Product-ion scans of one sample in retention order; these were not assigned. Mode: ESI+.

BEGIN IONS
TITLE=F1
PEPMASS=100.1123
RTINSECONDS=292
55.0578 999
100.1146 867
83.0874 750
53.0427 47
58.0720 15
END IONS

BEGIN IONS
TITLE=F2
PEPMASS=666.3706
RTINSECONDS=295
666.3688 999
621.3087 905
509.1890 103
565.2504 80
453.1257 29
279.1160 22
433.1581 18
335.1688 13
271.2021 12
397.0636 9
END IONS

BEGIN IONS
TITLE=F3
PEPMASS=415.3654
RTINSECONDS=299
415.3688 999
341.3089 804
151.0756 541
119.0861 337
397.3635 288
191.1083 283
303.1584 207
85.0634 178
359.3130 161
205.1192 146
88.1145 144
332.1990 124
135.0902 119
177.0930 113
239.2348 105
95.0848 100
191.0950 94
177.0879 91
END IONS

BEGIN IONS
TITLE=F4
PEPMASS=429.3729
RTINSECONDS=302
165.0896 999
100.1123 126
88.1112 96
89.1092 59
59.0601 32
205.1201 30
205.1342 30
END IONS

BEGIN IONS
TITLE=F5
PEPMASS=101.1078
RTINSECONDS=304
101.1100 999
59.0635 405
84.0893 134
55.0577 106
56.0614 83
83.0909 23
60.0842 9
END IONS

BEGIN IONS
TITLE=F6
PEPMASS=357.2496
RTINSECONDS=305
357.2486 999
162.9480 447
348.2423 421
340.2434 67
239.1460 56
167.0719 47
236.2335 37
88.1103 34
184.0657 33
END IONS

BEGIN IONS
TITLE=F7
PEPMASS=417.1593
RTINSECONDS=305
417.1607 999
357.2489 626
215.1472 151
236.2313 132
279.1131 115
348.7401 107
357.7593 87
305.0311 80
287.0265 78
147.1160 69
162.9427 29
348.2434 21
END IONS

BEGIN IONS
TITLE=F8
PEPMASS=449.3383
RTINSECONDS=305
449.3359 999
59.0628 767
59.0841 26
END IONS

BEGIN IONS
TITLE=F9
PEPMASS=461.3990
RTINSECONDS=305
461.4054 999
429.3827 182
401.2280 140
155.0701 131
429.3588 125
411.3701 102
419.3586 100
176.1504 93
149.0930 86
177.0907 80
151.0761 49
165.0838 39
319.2715 36
131.0845 34
295.2287 34
251.1772 32
193.1149 28
177.0988 27
END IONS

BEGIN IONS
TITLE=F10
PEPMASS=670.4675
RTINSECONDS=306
653.4764 999
385.2962 551
635.5272 399
653.4316 324
519.3731 241
653.4009 162
119.0866 161
501.3612 142
100.1154 85
519.3616 48
135.0800 25
END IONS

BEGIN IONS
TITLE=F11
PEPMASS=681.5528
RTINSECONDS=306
681.5507 999
622.4789 313
498.4849 155
621.3107 153
509.1845 27
468.4787 26
565.2374 22
492.4837 18
474.4662 13
453.1298 7
621.3575 6
59.0621 5
END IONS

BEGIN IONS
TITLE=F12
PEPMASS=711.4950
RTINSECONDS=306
697.5313 999
59.0640 484
185.0667 172
END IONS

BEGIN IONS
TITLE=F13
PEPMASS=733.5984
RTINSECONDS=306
675.5458 999
184.0737 293
733.5964 196
657.5337 11
END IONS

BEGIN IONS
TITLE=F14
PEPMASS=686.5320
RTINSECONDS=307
675.5504 999
686.5312 938
638.4537 769
184.0760 417
514.4600 187
645.3069 143
514.4388 118
492.4861 106
545.4734 101
474.4705 94
676.5462 68
669.3845 67
638.4980 66
587.3354 63
587.4039 63
280.2739 58
492.4650 58
587.3577 42
END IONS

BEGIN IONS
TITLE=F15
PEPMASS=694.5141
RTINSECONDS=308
694.5219 999
579.5363 702
664.9805 77
474.4676 73
492.4773 57
74.0969 31
692.3478 22
448.7805 21
280.2647 21
407.2581 20
649.3421 19
253.2559 18
634.3961 16
621.3284 16
654.4023 12
636.4881 12
419.2439 11
677.3780 8
END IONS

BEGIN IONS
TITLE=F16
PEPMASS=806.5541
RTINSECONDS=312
806.5594 999
661.4708 161
184.0734 119
724.5469 51
788.5759 29
747.4951 28
690.4707 17
623.4989 15
660.4612 11
689.4629 11
706.4674 10
760.5551 10
665.4770 9
748.5455 8
606.4125 6
550.3495 6
723.5438 5
END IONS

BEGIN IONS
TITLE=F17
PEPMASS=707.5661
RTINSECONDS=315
707.5667 999
648.4962 245
524.5009 138
494.4947 18
518.4979 15
500.4824 10
184.0720 7
END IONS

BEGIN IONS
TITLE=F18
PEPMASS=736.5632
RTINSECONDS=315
678.5090 999
184.0732 218
621.3494 29
701.5619 24
719.5701 20
678.5629 14
611.2402 14
595.4681 14
553.4659 13
702.5305 12
595.5193 11
END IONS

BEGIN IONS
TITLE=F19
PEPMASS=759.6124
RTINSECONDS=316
701.5610 999
184.0735 270
END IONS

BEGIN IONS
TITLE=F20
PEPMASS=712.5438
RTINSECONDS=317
701.5621 999
184.0725 403
59.0633 322
664.4709 282
540.4730 216
653.4717 187
653.4287 89
667.4696 82
500.4857 71
529.4988 67
518.4930 52
621.3472 51
119.0863 48
END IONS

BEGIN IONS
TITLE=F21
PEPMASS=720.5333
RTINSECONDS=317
621.3486 999
720.5345 150
100.1130 21
415.1803 20
518.4957 11
500.4865 11
690.9891 10
END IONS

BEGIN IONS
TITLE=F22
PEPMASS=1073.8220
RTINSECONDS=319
723.5419 999
1073.8188 855
664.4696 172
724.5367 47
724.5629 31
453.3350 30
643.3204 29
1053.0248 18
643.3304 17
665.4570 11
END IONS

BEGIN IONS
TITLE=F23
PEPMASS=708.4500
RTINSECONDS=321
621.3434 999
88.1135 922
649.4964 172
525.5073 166
649.4696 88
691.4396 64
567.4292 61
706.1528 57
691.3650 56
88.0756 43
649.5248 42
184.0752 42
END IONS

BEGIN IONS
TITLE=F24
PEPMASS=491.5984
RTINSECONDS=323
100.1132 999
101.1130 402
165.0871 47
392.2947 41
59.0634 39
83.0868 37
392.2830 36
391.2888 36
149.0204 22
432.3572 19
102.8829 19
101.0714 18
END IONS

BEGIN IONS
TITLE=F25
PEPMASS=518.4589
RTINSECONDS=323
518.4564 999
431.3510 900
88.1125 605
100.1143 290
419.3584 209
305.1520 178
167.0655 165
END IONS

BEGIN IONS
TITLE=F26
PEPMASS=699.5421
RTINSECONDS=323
699.5371 999
640.4692 193
516.4759 111
654.4577 54
119.0844 17
520.3756 13
413.3225 12
414.3252 11
494.4910 8
653.4285 7
579.5433 6
146.9852 5
END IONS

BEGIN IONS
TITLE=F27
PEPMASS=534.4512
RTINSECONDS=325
534.4475 999
88.1141 921
88.0773 647
475.2964 437
144.1657 92
517.3486 43
END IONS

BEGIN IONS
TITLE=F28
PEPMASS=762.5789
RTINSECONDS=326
704.5263 999
762.5815 520
184.0723 299
689.5524 81
703.5469 40
712.5352 31
724.5474 27
576.5049 24
125.0040 19
621.4872 17
END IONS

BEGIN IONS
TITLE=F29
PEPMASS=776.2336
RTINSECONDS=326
776.2354 999
371.1019 445
355.0706 432
445.1229 237
429.0893 212
281.0512 184
741.1935 175
341.0175 165
503.1068 162
266.9992 69
519.1395 67
223.0636 56
297.0825 55
415.0384 34
389.1122 27
184.0731 26
147.0648 17
207.0310 17
END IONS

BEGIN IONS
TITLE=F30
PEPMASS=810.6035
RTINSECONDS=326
810.5952 999
792.5904 257
625.5160 141
184.0736 118
627.4911 16
651.5302 15
712.5331 11
712.5594 11
752.5342 11
751.5126 11
804.5495 9
793.5810 8
653.4709 7
761.4960 5
751.4175 5
712.5861 5
711.5342 5
END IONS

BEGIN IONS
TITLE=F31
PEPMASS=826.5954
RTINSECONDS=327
808.5873 999
643.4694 490
767.4649 490
184.0726 237
768.5413 24
END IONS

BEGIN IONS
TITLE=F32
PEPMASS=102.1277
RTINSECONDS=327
102.1296 999
60.0480 661
60.0845 190
58.0687 81
74.0990 44
72.0849 15
84.0837 9
57.0730 8
51.9982 7
END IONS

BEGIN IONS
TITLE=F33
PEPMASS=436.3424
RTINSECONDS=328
436.3464 999
391.2894 643
149.0246 550
279.1569 157
167.0329 133
261.1405 62
71.0885 59
113.1337 48
391.2590 38
375.2490 25
353.2040 24
57.0772 19
418.3319 13
71.0969 11
121.0273 7
END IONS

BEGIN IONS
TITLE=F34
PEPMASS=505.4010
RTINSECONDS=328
505.3993 999
59.0632 672
219.1693 207
100.1139 13
END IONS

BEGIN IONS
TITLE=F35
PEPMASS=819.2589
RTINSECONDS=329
819.2579 999
711.5544 109
59.0617 77
750.5469 75
802.5296 58
788.0374 57
184.0718 51
760.4609 19
60.0609 16
END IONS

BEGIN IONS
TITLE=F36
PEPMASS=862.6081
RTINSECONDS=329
804.5541 999
862.6121 215
184.0720 138
777.5286 69
802.5494 27
585.5446 24
844.6324 23
585.5195 19
775.5767 15
802.5186 13
519.2738 12
END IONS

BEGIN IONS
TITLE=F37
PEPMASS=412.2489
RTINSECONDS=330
412.2476 999
100.1123 817
156.1363 317
83.0840 126
174.1387 122
297.2839 79
END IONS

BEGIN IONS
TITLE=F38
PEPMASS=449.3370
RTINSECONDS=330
449.3403 999
59.0627 754
350.3365 49
419.2353 22
END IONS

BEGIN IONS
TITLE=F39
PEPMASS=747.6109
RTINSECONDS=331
747.6031 999
689.5635 339
184.0736 337
729.6016 26
742.5469 23
682.4734 7
491.3659 7
124.9989 7
86.0970 6
741.5577 6
104.1045 6
688.4727 6
END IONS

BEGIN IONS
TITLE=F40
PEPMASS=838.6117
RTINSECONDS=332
780.5511 999
838.6077 238
184.0717 155
753.5240 149
820.6359 63
694.4557 21
570.4536 17
820.5832 16
755.5452 15
807.5233 13
END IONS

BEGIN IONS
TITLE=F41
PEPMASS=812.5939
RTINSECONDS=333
754.5415 999
812.5999 351
184.0739 155
794.6014 55
752.5217 21
END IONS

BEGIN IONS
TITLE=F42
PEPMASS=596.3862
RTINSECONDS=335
596.3849 999
551.3282 677
439.2006 386
495.2675 376
383.1418 135
327.0751 97
END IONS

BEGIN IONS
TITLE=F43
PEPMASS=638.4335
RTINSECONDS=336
621.3123 999
638.4331 817
88.1134 233
509.1859 215
565.2467 176
453.1227 76
271.2097 38
279.1175 30
223.0526 25
335.1755 24
88.0766 19
397.0534 13
241.0567 13
551.3419 13
215.1476 11
241.1893 10
END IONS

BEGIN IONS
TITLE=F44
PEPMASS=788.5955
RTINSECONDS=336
730.5390 999
788.5884 401
184.0733 172
END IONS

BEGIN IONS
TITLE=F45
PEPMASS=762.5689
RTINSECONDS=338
762.5575 999
621.4904 230
184.0731 137
704.5271 14
760.0976 5
END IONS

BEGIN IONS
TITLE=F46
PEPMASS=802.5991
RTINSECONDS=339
219.1747 999
220.1782 554
785.5308 296
743.4615 150
619.4709 141
729.4668 46
203.1431 25
799.9886 15
597.4891 11
END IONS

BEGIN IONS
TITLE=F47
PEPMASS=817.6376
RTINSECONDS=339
219.1749 999
730.5385 828
744.4588 393
688.3948 311
179.1068 207
184.0737 181
759.5717 138
364.1906 123
800.5229 81
526.2885 75
632.3325 61
601.5184 46
235.1703 45
758.5617 42
163.1120 40
576.2703 27
470.2316 26
772.5195 22
END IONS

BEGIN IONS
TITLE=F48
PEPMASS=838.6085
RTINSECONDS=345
780.5559 999
838.6082 270
184.0733 133
820.6224 11
END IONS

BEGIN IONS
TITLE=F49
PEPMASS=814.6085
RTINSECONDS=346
756.5554 999
814.6066 189
184.0732 137
755.4666 18
631.4731 16
END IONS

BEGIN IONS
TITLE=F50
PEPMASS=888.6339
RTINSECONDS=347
830.5681 999
628.5407 567
888.6270 188
184.0719 126
627.5236 41
342.3095 40
341.3012 40
627.5475 39
203.1764 13
584.3123 13
END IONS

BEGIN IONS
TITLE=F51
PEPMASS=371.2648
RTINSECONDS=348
371.2686 999
362.2576 288
162.9476 235
264.2646 122
222.0188 71
356.2632 55
136.9328 51
118.9229 48
353.2552 41
264.2834 36
259.2004 35
240.0311 11
END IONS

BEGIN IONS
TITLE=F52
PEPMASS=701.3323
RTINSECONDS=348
184.0747 999
683.5607 198
86.0999 141
END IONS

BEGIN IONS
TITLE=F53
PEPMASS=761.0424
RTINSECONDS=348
761.0372 999
703.5710 168
184.0739 87
478.3317 50
524.3167 42
632.9188 34
502.4944 27
186.0822 25
652.4426 25
542.4834 23
520.5197 22
703.5969 20
682.4670 19
444.2185 16
524.2973 11
280.2687 8
731.5094 7
END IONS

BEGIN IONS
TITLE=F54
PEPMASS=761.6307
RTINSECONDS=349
703.5757 999
184.0737 248
761.6205 195
END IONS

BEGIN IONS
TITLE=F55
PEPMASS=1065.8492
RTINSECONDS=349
703.5782 999
725.5558 710
1065.8455 545
184.0737 155
666.4802 137
704.5826 30
542.4868 20
542.5015 14
714.5358 13
END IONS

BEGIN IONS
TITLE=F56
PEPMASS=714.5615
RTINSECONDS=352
573.4893 999
703.5787 357
184.0731 264
666.4838 131
542.4929 76
599.5051 24
679.5217 11
704.5716 10
END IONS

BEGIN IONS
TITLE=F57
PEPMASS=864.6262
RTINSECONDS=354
806.5730 999
864.6226 180
184.0741 123
804.5486 28
846.6313 15
604.5496 12
END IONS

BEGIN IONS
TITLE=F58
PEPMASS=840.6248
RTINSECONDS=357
782.5720 999
840.6225 216
184.0736 136
END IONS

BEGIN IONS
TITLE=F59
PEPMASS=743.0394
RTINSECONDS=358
601.5060 999
713.5022 609
184.0732 349
729.5285 330
528.5169 300
738.5530 177
546.5670 152
520.5137 149
738.0334 133
728.5052 132
546.5323 114
502.5091 110
483.3107 107
601.5338 100
478.3325 71
185.0780 66
361.0077 62
728.5319 44
END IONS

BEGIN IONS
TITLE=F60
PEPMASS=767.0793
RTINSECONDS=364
184.0732 999
705.5942 599
727.5754 597
733.5594 181
732.5576 174
645.4842 124
668.4974 124
185.0769 84
704.5788 83
734.5528 77
550.3341 53
726.5687 48
706.5970 46
725.5541 40
625.5020 40
544.5099 36
626.5093 35
667.4882 34
END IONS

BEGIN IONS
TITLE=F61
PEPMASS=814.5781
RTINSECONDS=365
814.5724 999
806.5725 504
184.0733 154
629.5473 145
756.5634 79
673.5162 20
755.5160 12
807.5751 12
628.5278 11
796.6379 11
185.0747 10
627.5381 9
625.5225 9
550.3238 9
478.3301 8
551.3221 8
504.3587 7
803.9721 6
END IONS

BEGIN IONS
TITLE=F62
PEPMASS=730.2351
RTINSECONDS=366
184.0738 999
185.0773 111
125.0019 29
727.5766 26
712.5900 21
END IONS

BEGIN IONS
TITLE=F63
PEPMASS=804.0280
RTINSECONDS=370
782.5697 999
621.4888 862
184.0735 851
783.5708 804
745.4794 748
758.5699 630
784.5863 206
185.0765 91
599.5122 88
782.6218 42
146.9827 29
125.0005 29
784.5603 24
86.0961 21
674.9170 20
219.1758 17
479.3331 17
759.6073 16
END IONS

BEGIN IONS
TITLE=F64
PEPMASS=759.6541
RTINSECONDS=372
184.0735 999
185.0761 403
757.1512 128
125.0005 101
86.0986 42
497.3449 38
184.9628 37
496.3417 28
576.5095 21
166.0634 19
END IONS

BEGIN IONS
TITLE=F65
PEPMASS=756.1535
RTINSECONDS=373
184.0720 999
754.1259 32
125.0005 21
END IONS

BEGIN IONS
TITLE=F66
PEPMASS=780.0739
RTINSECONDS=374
759.5764 999
758.5723 748
721.4828 600
184.0738 519
760.5785 450
597.4890 447
575.5029 143
185.0768 55
146.9815 40
778.0588 39
END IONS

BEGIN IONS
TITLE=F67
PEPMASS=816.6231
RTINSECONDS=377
758.5720 999
816.6172 267
184.0733 157
808.5861 27
END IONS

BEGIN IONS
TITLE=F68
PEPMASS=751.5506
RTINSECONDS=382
579.5367 999
751.5408 825
610.5347 389
361.2628 73
636.5626 49
609.5198 36
360.2671 18
392.2870 14
END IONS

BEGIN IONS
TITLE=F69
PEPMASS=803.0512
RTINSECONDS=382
803.0540 999
790.5699 128
184.0755 113
526.3339 66
784.5905 58
674.9351 43
661.4380 32
661.9426 32
219.1684 31
502.3213 28
502.3419 19
504.3464 18
478.3332 14
188.0859 11
742.5837 11
661.9172 11
503.3350 9
END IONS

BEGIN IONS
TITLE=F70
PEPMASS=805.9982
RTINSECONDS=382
184.0741 999
784.5806 767
785.5941 703
747.4878 472
786.5806 321
747.5658 278
623.5064 221
781.5664 159
622.5091 121
623.4793 121
785.6285 119
746.4880 115
622.4734 108
758.5552 74
786.6118 68
803.9940 61
185.0767 59
804.0720 46
END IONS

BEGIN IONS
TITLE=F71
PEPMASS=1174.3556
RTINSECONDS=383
806.5715 999
1174.3528 864
784.5870 770
780.5557 673
758.5770 290
746.5759 259
759.5966 129
184.0748 115
784.6182 109
758.5526 108
747.4860 100
785.5910 73
810.6229 59
807.5838 59
721.4989 56
623.5008 52
782.5670 51
807.5647 44
END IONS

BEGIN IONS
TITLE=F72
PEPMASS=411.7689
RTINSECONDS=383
319.1992 999
411.7690 461
345.2092 434
321.2065 391
163.0154 104
139.0027 64
END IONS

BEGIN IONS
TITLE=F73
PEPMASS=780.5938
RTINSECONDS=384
184.0732 999
758.5659 895
721.4817 613
759.5748 546
597.4870 487
575.5046 141
639.5272 67
625.5195 58
146.9819 50
END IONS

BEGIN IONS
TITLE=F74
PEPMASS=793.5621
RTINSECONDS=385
784.5881 999
785.5912 897
184.0739 381
185.0777 43
652.5397 38
786.5968 28
780.5515 11
END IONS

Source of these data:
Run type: pooled QC
Method: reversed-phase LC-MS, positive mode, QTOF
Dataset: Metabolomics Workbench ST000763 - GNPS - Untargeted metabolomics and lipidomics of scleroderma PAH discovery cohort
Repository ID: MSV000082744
